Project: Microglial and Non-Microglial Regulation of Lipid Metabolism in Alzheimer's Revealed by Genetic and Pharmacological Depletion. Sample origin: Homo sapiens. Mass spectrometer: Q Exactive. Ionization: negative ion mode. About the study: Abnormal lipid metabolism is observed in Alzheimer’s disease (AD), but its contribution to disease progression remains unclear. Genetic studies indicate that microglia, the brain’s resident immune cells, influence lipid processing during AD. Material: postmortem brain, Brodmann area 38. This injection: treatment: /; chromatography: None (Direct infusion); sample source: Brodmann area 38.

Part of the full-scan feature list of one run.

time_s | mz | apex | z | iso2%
180 | 902.631 | 2.6e5 | - | -
180 | 852.568 | 1.7e5 | - | -
180 | 833.546 | 1.7e5 | - | -
180 | 785.546 | 1.1e5 | - | -
180 | 761.510 | 1.0e5 | - | -
180 | 800.537 | 1.0e5 | - | -
180 | 881.511 | 1.0e5 | - | -
180 | 822.522 | 9.0e4 | - | -
180 | 712.982 | 8.6e4 | - | -
180 | 628.538 | 7.4e4 | - | -
180 | 850.548 | 7.3e4 | - | -
180 | 834.577 | 7.1e4 | - | -
180 | 856.503 | 7.1e4 | - | -
180 | 746.507 | 7.0e4 | - | -
180 | 794.527 | 6.2e4 | - | -
180 | 786.559 | 6.1e4 | - | -
180 | 842.585 | 5.9e4 | - | -
184 | 712.982 | 7.8e4 | - | -
186 | 565.434 | 1.4e5 | - | -
186 | 609.944 | 8.9e4 | - | -
187 | 790.544 | 6.0e5 | - | -
187 | 748.479 | 9.8e4 | 2 | -
187 | 776.554 | 7.9e4 | - | -
187 | 728.005 | 6.1e4 | - | -
188 | 724.480 | 1.4e5 | - | -
188 | 852.568 | 1.3e5 | - | -
188 | 820.506 | 1.0e5 | - | -
188 | 712.480 | 8.7e4 | - | -
188 | 859.521 | 7.7e4 | - | -
188 | 933.645 | 6.6e4 | 1 | -
188 | 850.517 | 6.4e4 | - | -
188 | 822.522 | 8.4e4 | - | -
190 | 737.488 | 2.2e5 | - | -
190 | 736.480 | 1.4e5 | - | -
190 | 559.948 | 1.1e5 | - | -
190 | 727.503 | 8.7e4 | - | -
190 | 709.937 | 6.7e4 | - | -
194 | 737.989 | 1.9e5 | - | -
194 | 725.487 | 1.7e5 | - | -
194 | 738.997 | 1.5e5 | - | -
194 | 723.472 | 1.4e5 | - | -
194 | 837.574 | 1.0e5 | - | -
194 | 800.537 | 9.7e4 | - | -
194 | 727.502 | 8.4e4 | 2 | -
194 | 921.842 | 8.4e4 | - | -
194 | 594.374 | 6.5e4 | - | -
194 | 870.939 | 6.2e4 | - | -
194 | 792.547 | 6.1e4 | - | -
194 | 735.974 | 7.5e4 | - | -
196 | 836.530 | 2.1e6 | - | -
197 | 838.552 | 1.6e6 | 1 | -
197 | 787.525 | 5.5e5 | - | -
197 | 619.410 | 4.6e5 | 2 | -
197 | 884.530 | 3.7e5 | - | -
197 | 737.487 | 2.6e5 | - | -
197 | 725.989 | 1.7e5 | 2 | -
197 | 736.480 | 1.6e5 | - | -
197 | 866.584 | 1.5e5 | - | -
197 | 724.982 | 1.4e5 | - | -
197 | 592.401 | 1.4e5 | - | -
197 | 815.557 | 1.3e5 | - | -
197 | 892.611 | 1.3e5 | - | -
197 | 748.981 | 1.3e5 | - | -
197 | 751.540 | 1.2e5 | - | -
197 | 750.997 | 1.2e5 | - | -
197 | 749.989 | 1.2e5 | - | -
197 | 808.507 | 1.1e5 | - | -
197 | 817.572 | 1.1e5 | - | -
197 | 712.480 | 1.1e5 | 2 | -
197 | 681.438 | 1.0e5 | - | -
197 | 780.511 | 1.0e5 | - | -
197 | 747.472 | 9.1e4 | - | -
197 | 882.521 | 8.9e4 | - | -
197 | 802.553 | 8.9e4 | - | -
197 | 826.933 | 8.5e4 | - | -
197 | 762.501 | 8.3e4 | - | -
197 | 686.851 | 8.2e4 | - | -
197 | 709.937 | 8.2e4 | - | -
197 | 886.598 | 7.1e4 | - | -
197 | 850.517 | 7.0e4 | - | -
197 | 764.517 | 6.8e4 | - | -
197 | 850.549 | 6.7e4 | - | -
197 | 700.522 | 6.2e4 | - | -
197 | 711.472 | 5.9e4 | 2 | -
199 | 820.506 | 9.7e4 | - | -
199 | 890.629 | 9.2e4 | - | -
199 | 606.374 | 6.7e4 | - | -
199 | 770.525 | 6.2e4 | - | -
200 | 842.926 | 7.1e4 | - | -
200 | 739.501 | 1.2e5 | - | -
204 | 748.479 | 6.6e4 | - | -
206 | 840.560 | 1.9e5 | 1 | -
206 | 723.974 | 9.4e4 | - | -
206 | 725.932 | 7.8e4 | - | -
206 | 867.587 | 7.6e4 | 1 | -
206 | 675.935 | 6.3e4 | - | -
206 | 891.635 | 6.1e4 | - | -
206 | 759.934 | 6.0e4 | - | -
206 | 834.522 | 8.3e6 | 1 | -
206 | 678.429 | 7.3e6 | 1 | 9
206 | 885.542 | 4.4e6 | 1 | 16
206 | 788.537 | 3.7e6 | 1 | 7
206 | 693.465 | 1.9e6 | 1 | -
206 | 986.830 | 1.7e6 | 1 | -
206 | 786.522 | 1.2e6 | - | -
206 | 778.507 | 1.1e6 | 1 | 4
206 | 708.431 | 1.0e6 | 1 | 28
206 | 952.828 | 8.1e5 | 1 | -
206 | 810.522 | 6.8e5 | 1 | -
206 | 886.837 | 6.5e5 | 1 | -
206 | 686.470 | 6.5e5 | 1 | 10
206 | 883.526 | 6.1e5 | - | -
206 | 857.510 | 5.8e5 | 1 | 12
206 | 888.616 | 5.7e5 | 1 | -
206 | 848.536 | 5.3e5 | 1 | 16
206 | 744.475 | 5.2e5 | 1 | -
206 | 837.541 | 5.1e5 | - | -
206 | 920.839 | 4.6e5 | - | -
206 | 794.540 | 4.6e5 | 1 | 31
206 | 591.397 | 4.1e5 | - | -
206 | 600.507 | 3.8e5 | 1 | 26
206 | 812.538 | 3.5e5 | 1 | -
206 | 766.532 | 3.1e5 | 1 | 49
206 | 808.543 | 3.1e5 | 1 | 16
206 | 904.611 | 3.0e5 | 1 | -
206 | 814.554 | 2.5e5 | - | -
206 | 747.511 | 2.4e5 | 1 | 28
206 | 750.538 | 2.1e5 | - | -
206 | 972.826 | 2.1e5 | - | -
206 | 774.538 | 2.1e5 | 1 | -
206 | 832.507 | 2.0e5 | 1 | -
206 | 760.506 | 2.0e5 | 1 | -
206 | 825.541 | 2.0e5 | - | -
206 | 778.569 | 2.0e5 | 1 | -
206 | 909.542 | 1.9e5 | 1 | -
206 | 866.512 | 1.9e5 | 1 | -
206 | 820.846 | 1.9e5 | 1 | -
206 | 738.494 | 1.8e5 | - | -
206 | 836.570 | 1.8e5 | - | -
206 | 852.835 | 1.8e5 | 1 | -
206 | 863.557 | 1.7e5 | 1 | -
206 | 692.461 | 1.6e5 | - | -
206 | 598.491 | 1.6e5 | 1 | 34
206 | 784.543 | 1.6e5 | - | -
206 | 609.944 | 1.5e5 | - | -
206 | 724.480 | 1.5e5 | - | -
206 | 559.948 | 1.4e5 | - | -
206 | 726.997 | 1.4e5 | - | -
206 | 898.501 | 1.4e5 | 1 | -
206 | 818.527 | 1.4e5 | 1 | 30
206 | 736.982 | 1.4e5 | - | -
206 | 806.525 | 1.3e5 | 1 | -
206 | 749.488 | 1.3e5 | - | -
206 | 565.434 | 1.3e5 | 1 | -
206 | 773.527 | 1.3e5 | 1 | 26
206 | 714.465 | 1.2e5 | - | -
206 | 916.647 | 1.2e5 | 1 | -
206 | 592.943 | 1.2e5 | - | -
206 | 750.494 | 1.1e5 | 1 | -
206 | 642.940 | 1.1e5 | - | -
206 | 575.439 | 1.1e5 | 1 | 33
206 | 748.470 | 1.0e5 | 1 | -
206 | 941.797 | 1.0e5 | 1 | -
206 | 758.527 | 1.0e5 | - | -
206 | 722.447 | 9.7e4 | 1 | 28
206 | 932.642 | 9.5e4 | 1 | 24
206 | 816.526 | 9.2e4 | 1 | -
206 | 881.511 | 9.2e4 | - | -
206 | 918.626 | 9.0e4 | 1 | -
206 | 794.563 | 8.6e4 | 1 | -
206 | 792.930 | 8.4e4 | - | -
206 | 804.511 | 8.3e4 | 1 | -
206 | 930.490 | 8.1e4 | 1 | -
206 | 822.521 | 8.1e4 | 1 | -
206 | 920.643 | 8.0e4 | 1 | -
206 | 797.525 | 8.0e4 | 1 | -
206 | 917.532 | 8.0e4 | 1 | -
206 | 586.492 | 7.9e4 | - | -
206 | 853.571 | 7.8e4 | - | -
206 | 860.934 | 7.6e4 | - | -
206 | 809.510 | 7.5e4 | - | -
206 | 938.825 | 7.5e4 | - | -
206 | 626.945 | 7.3e4 | - | -
206 | 556.312 | 7.2e4 | - | -
206 | 949.521 | 7.2e4 | - | -
206 | 682.585 | 7.2e4 | 1 | 37
206 | 942.919 | 7.0e4 | - | -
206 | 994.935 | 6.7e4 | - | -
206 | 746.506 | 6.6e4 | - | -
206 | 726.940 | 6.5e4 | - | -
206 | 784.508 | 6.5e4 | 1 | -
206 | 918.827 | 6.4e4 | - | -
206 | 740.005 | 6.3e4 | - | -
206 | 974.823 | 6.3e4 | - | -
206 | 878.596 | 6.0e4 | 1 | -
206 | 713.989 | 5.8e4 | 1 | -
206 | 825.925 | 5.8e4 | - | -
207 | 832.543 | 2.7e5 | 1 | -
207 | 906.627 | 2.4e5 | 1 | 17
207 | 902.631 | 2.2e5 | 1 | -
